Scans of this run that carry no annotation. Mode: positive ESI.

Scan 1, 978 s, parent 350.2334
103.050:37
105.067:326
106.064:42
124.033:212
144.039:58
277.217:130
278.218:40
295.228:344
296.229:286
350.228:999

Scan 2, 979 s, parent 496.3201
105.065:148
335.240:128
353.246:776
354.251:168
371.256:999
372.267:177
389.271:70
410.266:85
443.293:56
461.290:80

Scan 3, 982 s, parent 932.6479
355.262:869
373.270:698
471.332:526
489.336:636
506.350:426
507.344:674
509.313:681
524.356:581
525.357:999
526.360:670

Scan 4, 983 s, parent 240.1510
91.047:106
103.050:209
104.053:27
105.067:999
106.070:79
122.094:85

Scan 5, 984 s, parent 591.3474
105.066:23
126.034:158
337.257:30
537.310:176
538.311:54
555.326:137
556.323:61
573.331:157
574.340:47
591.344:999

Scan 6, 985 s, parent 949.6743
470.328:344
471.324:469
488.333:694
489.336:596
506.344:244
507.338:256
524.352:948
525.360:999
526.355:369
546.341:548

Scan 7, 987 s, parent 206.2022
102.085:24
103.050:227
104.055:23
105.068:999
106.070:117
122.093:126

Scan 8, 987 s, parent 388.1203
105.064:224
107.075:89
326.104:116
353.245:430
355.264:999
370.100:260
371.257:476
372.262:177
373.262:105
388.124:130

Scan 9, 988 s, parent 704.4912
277.218:500
278.215:138
295.049:403
295.224:581
296.231:130
355.258:999
356.266:291
373.270:753
374.274:263
704.481:159

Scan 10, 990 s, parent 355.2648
91.048:24
103.052:27
105.066:427
106.071:31
107.082:48
119.081:54
122.093:31
319.246:25
337.249:52
355.261:999

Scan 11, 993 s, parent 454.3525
95.077:330
109.060:362
280.151:999
281.150:637
307.048:346
308.163:354
321.273:409
338.251:346
348.257:338
443.150:393

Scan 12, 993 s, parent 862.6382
280.142:26
383.310:22
454.350:989
455.175:36
455.356:999
456.355:323
457.352:47

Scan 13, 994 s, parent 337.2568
91.050:512
95.069:376
104.055:312
105.079:727
106.082:416
113.022:999
131.064:320
276.236:384
294.149:583
319.251:823

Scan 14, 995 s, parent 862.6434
356.263:54
364.302:71
381.304:67
382.325:78
400.337:84
418.343:54
454.352:840
455.203:74
455.355:999
456.355:233

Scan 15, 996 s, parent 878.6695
355.258:711
364.308:542
381.315:698
382.315:796
400.324:652
418.337:792
470.386:903
471.382:999
862.651:811
863.649:858

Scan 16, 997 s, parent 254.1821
93.069:181
105.066:999
120.033:154
122.087:218
123.085:112
133.062:138
155.084:213

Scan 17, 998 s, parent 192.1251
103.051:178
105.068:999
106.071:100
122.093:79

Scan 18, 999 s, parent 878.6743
356.266:487
364.308:502
381.313:835
382.318:905
399.326:507
418.332:452
470.378:510
471.383:999
862.647:590
863.654:622

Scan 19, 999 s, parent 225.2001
100.104:999
103.056:112
105.072:87
105.872:36
108.047:109
109.069:98
111.116:98
119.044:149
120.042:81
206.140:70

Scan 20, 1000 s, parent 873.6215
355.262:595
412.281:270
413.301:999
414.295:389
431.301:886
432.307:424
448.301:558
449.307:866
450.313:353
467.343:262

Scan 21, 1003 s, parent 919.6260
412.283:683
413.287:929
414.291:391
426.323:368
495.314:665
511.338:458
512.343:999
513.331:527
514.320:496
516.283:411

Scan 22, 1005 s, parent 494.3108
95.078:60
105.057:82
337.246:292
338.253:64
355.255:99
412.282:999
413.288:183
414.292:231
430.287:68
458.278:60

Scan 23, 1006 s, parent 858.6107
399.281:236
414.300:804
415.301:720
432.308:999
433.312:919
434.322:188
450.321:874
451.319:829
452.329:396
454.348:254

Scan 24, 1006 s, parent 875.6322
399.289:466
414.300:524
415.305:665
417.302:324
450.319:691
451.323:999
452.332:335
453.318:396
468.350:300
470.350:348

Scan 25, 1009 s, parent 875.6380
414.303:502
415.299:799
416.305:326
432.314:235
433.316:260
450.322:780
451.325:999
452.326:352
467.341:245
468.344:212

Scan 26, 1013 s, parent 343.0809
103.052:62
105.066:619
106.067:77
118.037:69
122.090:27
291.193:50
293.207:43
297.045:33
325.178:34
343.080:999

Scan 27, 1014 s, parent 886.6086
355.261:480
414.294:609
415.298:634
432.315:494
433.310:654
434.320:275
450.321:560
451.315:660
452.316:282
454.314:999

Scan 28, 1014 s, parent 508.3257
105.066:34
319.240:82
337.250:343
338.251:75
412.283:999
413.286:303
414.296:83
430.286:35
472.307:54
490.318:28

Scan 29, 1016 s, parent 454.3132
105.066:40
119.084:40
337.247:72
354.279:85
355.263:999
356.263:229
373.275:342
374.273:104
415.294:45
416.305:182

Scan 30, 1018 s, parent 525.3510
337.251:158
355.253:57
412.284:999
413.285:329
430.294:165
431.296:63
472.305:227
473.300:64
490.314:84
508.320:58

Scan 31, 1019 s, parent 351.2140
105.065:252
120.086:28
275.192:25
296.223:43
310.055:33
317.254:27
333.197:85
334.216:34
349.207:35
351.216:999

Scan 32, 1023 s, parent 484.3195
105.066:96
337.256:55
355.261:999
356.263:210
357.265:34
373.268:202
374.268:58
447.318:31
482.248:28
484.314:50

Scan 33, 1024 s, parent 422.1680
105.066:142
263.082:309
264.085:115
281.090:123
291.081:117
309.085:547
310.083:183
376.168:293
377.188:53
422.167:999

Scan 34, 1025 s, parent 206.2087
103.050:211
104.055:21
105.068:999
106.070:95
122.093:114

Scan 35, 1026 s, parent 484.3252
105.067:80
293.209:31
319.228:33
337.259:42
355.263:999
356.263:264
357.279:36
373.268:187
431.282:33
447.309:47

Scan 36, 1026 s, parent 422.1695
105.066:487
263.077:286
281.099:112
291.073:187
309.084:563
310.097:122
338.302:81
376.167:346
387.247:98
422.172:999

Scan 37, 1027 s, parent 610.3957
105.073:869
300.091:704
337.244:724
412.282:761
556.376:787
574.355:776
576.366:678
592.367:921
608.410:668
610.394:999

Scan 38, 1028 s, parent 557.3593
105.065:94
107.079:26
108.041:42
337.250:31
412.288:37
414.298:65
521.335:48
539.338:247
540.348:87
557.355:999

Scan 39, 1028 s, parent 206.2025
103.051:200
104.056:23
105.068:999
106.070:100
122.093:105

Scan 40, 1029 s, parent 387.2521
105.067:220
106.068:162
107.073:42
311.197:313
312.194:54
333.221:55
351.226:109
369.242:999
370.244:207
387.253:260

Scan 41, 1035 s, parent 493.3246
105.065:57
321.256:48
339.270:119
340.270:35
414.299:999
415.303:240
416.305:41
432.314:81
433.314:29
457.282:29

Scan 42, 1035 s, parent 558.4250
105.067:118
117.084:128
291.210:174
355.260:999
356.257:238
373.264:263
539.323:193
541.391:397
542.397:208
556.272:146

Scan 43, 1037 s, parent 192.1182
103.050:181
104.055:21
105.068:999
106.070:107
122.093:82

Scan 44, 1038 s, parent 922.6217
339.275:238
414.300:564
450.313:999
472.298:662
473.312:350
474.306:635
475.194:230
475.314:359
476.297:520
477.176:241

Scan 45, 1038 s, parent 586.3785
121.063:55
414.299:999
415.303:287
416.297:67
432.309:304
433.305:82
450.321:171
451.337:58
532.341:193
533.342:112

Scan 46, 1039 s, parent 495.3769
107.083:35
321.257:33
339.265:38
414.299:999
415.303:286
416.295:39
427.293:78
432.303:135
445.301:114
450.322:53

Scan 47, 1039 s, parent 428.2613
95.048:64
105.069:98
136.058:102
275.198:39
289.119:26
293.209:999
294.216:103
355.262:64
411.246:27
414.311:95

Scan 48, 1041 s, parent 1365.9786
414.299:343
415.302:108
432.309:409
433.314:121
450.321:999
451.323:334
899.633:488
900.636:285
916.661:261
917.659:161

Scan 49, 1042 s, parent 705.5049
116.066:120
256.192:52
339.265:94
414.298:999
415.300:281
416.303:52
432.306:499
433.312:142
450.321:371
451.319:143

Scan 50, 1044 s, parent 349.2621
103.054:324
105.066:886
113.027:204
277.226:295
295.222:999
315.212:186
329.186:162
331.220:172
332.204:383
347.147:253

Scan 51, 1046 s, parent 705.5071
116.067:224
256.190:73
321.256:45
339.267:73
414.298:999
415.301:293
432.307:503
433.317:143
450.320:433
451.324:145

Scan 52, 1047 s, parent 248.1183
102.044:566
103.041:132
105.064:212
115.050:122
128.049:104
129.055:999
130.053:81
133.050:249
134.051:51
161.046:92

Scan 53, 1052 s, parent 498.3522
105.063:72
337.235:47
355.260:999
356.263:185
357.284:48
373.277:180
374.282:63
414.290:117
415.296:131
427.303:45

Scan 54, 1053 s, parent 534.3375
105.063:286
111.035:551
278.166:999
332.244:395
355.249:506
389.269:335
499.376:556
500.359:282
517.393:265
532.260:332

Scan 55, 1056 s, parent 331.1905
105.068:68
109.107:51
136.058:88
268.257:138
277.212:555
278.220:148
279.206:62
293.208:68
295.216:87
331.186:999

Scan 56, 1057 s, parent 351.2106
103.046:72
105.068:506
107.077:75
113.023:83
292.046:102
297.211:93
299.191:75
333.061:80
335.215:137
351.209:999

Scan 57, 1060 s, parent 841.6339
339.263:389
356.290:397
357.290:376
392.319:634
414.300:761
415.301:783
432.308:436
450.318:938
451.316:999
452.316:464

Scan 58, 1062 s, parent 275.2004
91.050:443
105.062:999
107.080:645
108.052:282
110.050:395
119.080:314
181.082:298
259.182:354
273.093:298
273.211:362

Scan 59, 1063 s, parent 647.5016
116.064:249
333.204:239
334.216:166
335.217:878
336.219:323
356.291:999
357.292:391
374.305:416
392.311:303
393.313:181

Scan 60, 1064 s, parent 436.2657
106.023:130
124.038:999
277.211:151
295.231:118
356.291:361
400.248:494
401.249:158
418.263:778
419.265:201
434.291:97

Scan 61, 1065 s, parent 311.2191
91.047:301
105.072:209
107.074:178
275.200:978
276.207:115
277.215:130
291.192:115
293.209:999
294.208:383
295.221:109

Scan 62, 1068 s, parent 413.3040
103.051:72
105.067:999
106.070:128
122.094:52
206.152:21
395.296:32
413.303:661

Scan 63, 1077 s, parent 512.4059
98.092:82
337.249:68
380.330:430
381.332:100
441.298:249
442.287:60
443.288:61
459.308:209
460.318:100
512.407:999

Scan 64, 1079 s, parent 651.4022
261.117:170
319.233:85
335.216:82
337.243:202
351.211:99
597.366:999
598.369:470
615.377:513
616.370:241
651.404:112

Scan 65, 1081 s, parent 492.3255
105.071:155
119.079:133
295.233:134
321.252:189
339.269:397
340.266:152
414.300:999
415.292:414
432.323:118
441.292:191

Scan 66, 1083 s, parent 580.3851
319.242:97
337.252:183
355.262:89
380.335:92
414.296:112
526.351:999
527.348:447
544.354:291
545.375:90
562.348:66

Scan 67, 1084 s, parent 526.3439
107.081:26
337.249:32
355.261:999
356.264:258
357.269:30
373.272:150
374.277:37
473.287:117
474.288:35
526.340:32

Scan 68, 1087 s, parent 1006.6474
355.262:840
356.265:335
357.266:49
373.271:115
374.269:42
473.288:61
498.342:48
526.336:999
527.339:458
528.340:88

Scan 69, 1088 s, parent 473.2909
101.017:54
105.063:130
275.184:60
355.265:999
356.258:194
357.261:55
399.178:63
427.203:52
471.268:189
473.290:78

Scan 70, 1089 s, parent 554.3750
105.066:999
115.072:379
280.130:290
333.184:366
355.256:795
407.197:300
414.287:583
500.337:808
520.351:320
552.292:307

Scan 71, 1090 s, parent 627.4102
295.203:156
316.289:394
335.223:319
337.256:163
355.268:209
499.303:999
500.316:400
517.317:961
518.319:436
535.334:267

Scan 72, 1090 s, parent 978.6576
355.257:999
356.270:552
357.254:188
373.266:290
409.306:209
446.324:218
498.345:908
499.358:699
500.375:221
531.292:332

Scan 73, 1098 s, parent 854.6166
339.270:110
340.267:147
428.315:395
429.320:471
430.317:84
446.325:161
447.334:137
464.334:849
465.339:999
466.339:281

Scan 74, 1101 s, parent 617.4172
105.062:21
337.246:58
563.381:999
564.385:379
565.387:65
581.391:201
582.389:84
583.395:22
599.400:46

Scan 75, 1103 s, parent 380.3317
98.091:84
103.049:16
105.066:219
122.092:15
364.293:9
365.308:8
378.316:9
380.329:999

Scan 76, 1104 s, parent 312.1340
140.048:72
167.059:85
266.126:999
267.130:193
275.199:65
293.201:32
295.059:406
296.068:61
312.133:387

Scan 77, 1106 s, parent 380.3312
98.091:131
99.093:10
103.053:8
105.066:134
109.099:9
122.093:8
364.298:14
365.307:9
378.306:7
380.330:999

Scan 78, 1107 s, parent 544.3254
277.215:41
341.214:45
373.252:40
381.298:37
416.308:64
454.296:69
488.347:41
542.240:40
542.338:47
544.319:999

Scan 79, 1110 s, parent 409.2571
102.088:26
103.048:72
105.066:999
106.068:23
122.093:43
337.246:27
355.259:153
356.262:50
373.274:75
409.253:529

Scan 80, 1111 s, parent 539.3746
105.066:66
339.263:77
355.259:106
414.296:999
415.300:338
468.347:86
486.325:449
487.330:139
504.327:123
522.332:60

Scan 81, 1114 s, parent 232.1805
103.051:427
104.054:30
105.067:999
106.070:83
111.077:464
112.082:25

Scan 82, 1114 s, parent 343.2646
98.978:100
103.050:58
105.067:999
106.072:100
273.176:56
291.192:219
309.191:111
325.248:66
327.228:42
343.262:227

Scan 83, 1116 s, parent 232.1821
103.052:319
104.056:54
105.066:999
106.070:101
111.079:441
112.080:56
122.094:36

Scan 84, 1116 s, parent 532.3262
105.068:487
106.067:73
122.091:75
353.234:86
371.245:91
414.295:999
415.300:250
480.283:121
489.242:76
530.317:152

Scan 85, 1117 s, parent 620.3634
397.223:334
398.220:116
412.282:96
415.230:999
416.235:277
417.232:103
549.306:77
567.312:419
585.321:331
586.311:129

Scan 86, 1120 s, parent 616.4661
105.063:267
291.212:460
355.259:382
412.292:315
413.272:539
415.235:425
448.287:267
599.435:471
614.349:274
616.460:999

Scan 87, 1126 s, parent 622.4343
309.248:192
331.188:280
337.251:334
373.267:347
391.278:497
568.397:999
569.401:418
586.400:527
587.408:217
604.409:184

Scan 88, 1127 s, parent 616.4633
117.088:223
291.212:370
335.211:107
349.257:270
367.261:120
407.297:172
425.308:228
599.435:999
600.435:237
616.463:919

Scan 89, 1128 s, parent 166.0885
103.051:156
104.055:28
105.066:999
106.069:211

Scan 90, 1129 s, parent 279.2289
91.051:279
103.054:337
105.069:999
107.061:999
115.052:331
123.085:279
137.116:272
233.176:311
262.168:260
277.219:694

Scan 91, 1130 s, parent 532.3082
98.001:23
99.019:33
105.069:15
126.034:102
478.283:14
496.287:12
514.299:133
515.301:44
516.297:18
532.308:999

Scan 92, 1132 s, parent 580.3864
279.060:77
297.068:274
337.250:375
338.253:86
412.283:999
413.292:358
414.305:72
430.289:182
431.292:79
448.297:71

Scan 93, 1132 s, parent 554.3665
105.066:122
355.261:999
356.261:310
357.267:119
373.261:293
414.298:156
485.319:148
501.336:166
538.346:101
552.219:107

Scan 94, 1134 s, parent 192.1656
103.050:181
105.068:999
106.070:103
122.093:77

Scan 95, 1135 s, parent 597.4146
105.065:95
337.246:93
338.260:59
355.268:175
412.282:999
413.286:261
430.293:341
431.300:82
448.304:165
449.312:102

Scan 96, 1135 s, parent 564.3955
111.042:439
353.246:380
355.259:582
371.248:800
389.272:476
414.288:999
432.308:492
465.302:442
532.289:389
562.329:355

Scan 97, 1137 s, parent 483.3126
95.045:842
351.226:419
355.260:999
411.315:275
428.313:302
429.300:292
431.308:415
447.284:616
449.297:290
465.294:557

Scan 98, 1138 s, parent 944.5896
285.241:436
356.267:250
426.262:999
427.263:560
502.277:255
504.373:203
505.360:203
536.364:339
538.351:208
541.315:682

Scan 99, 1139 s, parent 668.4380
412.270:126
414.293:397
415.305:135
523.316:137
540.328:554
541.332:343
558.336:999
559.335:677
576.352:377
577.356:219

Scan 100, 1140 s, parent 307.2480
96.102:86
103.042:117
105.068:705
107.042:115
263.192:110
264.026:86
273.181:353
289.180:185
291.195:999
305.088:147

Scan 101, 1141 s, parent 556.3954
337.266:258
338.261:168
353.259:179
355.271:272
373.280:242
485.322:999
486.340:249
503.332:624
504.353:229
519.292:179

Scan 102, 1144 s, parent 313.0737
110.054:31
267.157:48
269.035:46
279.230:47
296.296:111
297.037:134
297.299:34
298.042:178
299.044:59
313.071:999

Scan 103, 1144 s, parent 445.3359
105.071:784
277.216:851
293.218:563
316.163:469
355.271:523
411.268:872
412.280:643
427.297:999
428.255:865
443.363:462

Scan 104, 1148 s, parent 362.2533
93.061:453
95.079:999
105.060:926
107.080:668
111.111:614
121.100:833
125.096:858
139.109:931
346.204:439
360.219:570

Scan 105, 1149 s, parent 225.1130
105.062:74
113.034:34
114.039:41
115.051:999
116.057:120
118.039:35
140.046:103
169.075:68
205.080:62
207.083:37

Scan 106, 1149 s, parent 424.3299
105.070:364
285.239:521
335.253:290
336.280:157
353.286:999
354.291:310
355.266:195
371.291:679
373.266:237
407.293:429

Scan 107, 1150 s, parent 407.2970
105.061:394
303.084:140
325.254:181
326.239:114
346.227:115
355.270:251
371.254:999
372.253:336
388.241:205
389.249:271

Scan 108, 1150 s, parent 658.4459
105.063:26
107.083:30
109.095:23
321.258:30
339.265:67
622.417:999
623.422:423
624.422:82
640.424:101
641.436:44

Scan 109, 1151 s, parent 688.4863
333.188:186
335.206:245
349.190:172
353.230:217
375.207:219
383.169:177
414.296:177
656.395:298
686.401:198
688.482:999

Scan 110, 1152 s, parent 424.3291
105.067:99
285.242:999
286.235:111
353.281:223
354.282:95
365.196:89
371.290:144
373.280:109
407.293:122
408.256:57

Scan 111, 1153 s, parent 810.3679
345.160:745
355.255:401
363.153:401
367.303:429
422.170:395
426.259:999
427.300:519
431.180:615
449.222:615
501.344:435

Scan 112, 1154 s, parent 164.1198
103.050:161
105.067:999
106.070:109

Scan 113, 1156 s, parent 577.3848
111.041:172
321.255:27
339.269:44
414.299:999
415.301:284
416.298:45
432.308:289
433.313:70
557.339:39
575.346:51

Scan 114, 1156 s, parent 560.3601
111.043:56
321.253:55
339.268:159
353.217:50
414.300:999
415.300:287
416.289:39
432.307:57
506.339:45
545.259:68

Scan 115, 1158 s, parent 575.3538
111.043:140
126.036:82
414.298:999
415.305:198
432.306:284
433.306:76
539.329:136
557.339:396
558.343:135
575.351:571

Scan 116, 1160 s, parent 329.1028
95.077:87
103.054:66
105.066:999
106.069:125
275.201:107
277.219:425
293.202:127
295.226:116
327.208:94
329.101:211

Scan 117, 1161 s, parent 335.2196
105.068:50
113.028:21
114.022:21
126.047:20
195.132:24
281.088:46
291.989:24
319.250:21
333.189:102
335.220:999

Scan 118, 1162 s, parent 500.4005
105.059:119
154.077:48
275.183:51
277.219:126
294.108:42
313.134:60
482.263:49
482.387:81
483.382:84
500.403:999

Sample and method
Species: Niallia circulans
Mass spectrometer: micrOTOF-Q II
Preparation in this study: Cultivation in A1 liquid medium, ethyl acetate extraction, LC-MS on micrOTOF-Q II.
Run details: extract: ethyl acetate; medium: A1 liquid medium; material: culture extract
Title: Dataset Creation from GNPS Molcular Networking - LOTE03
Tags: Marine, Bacteria
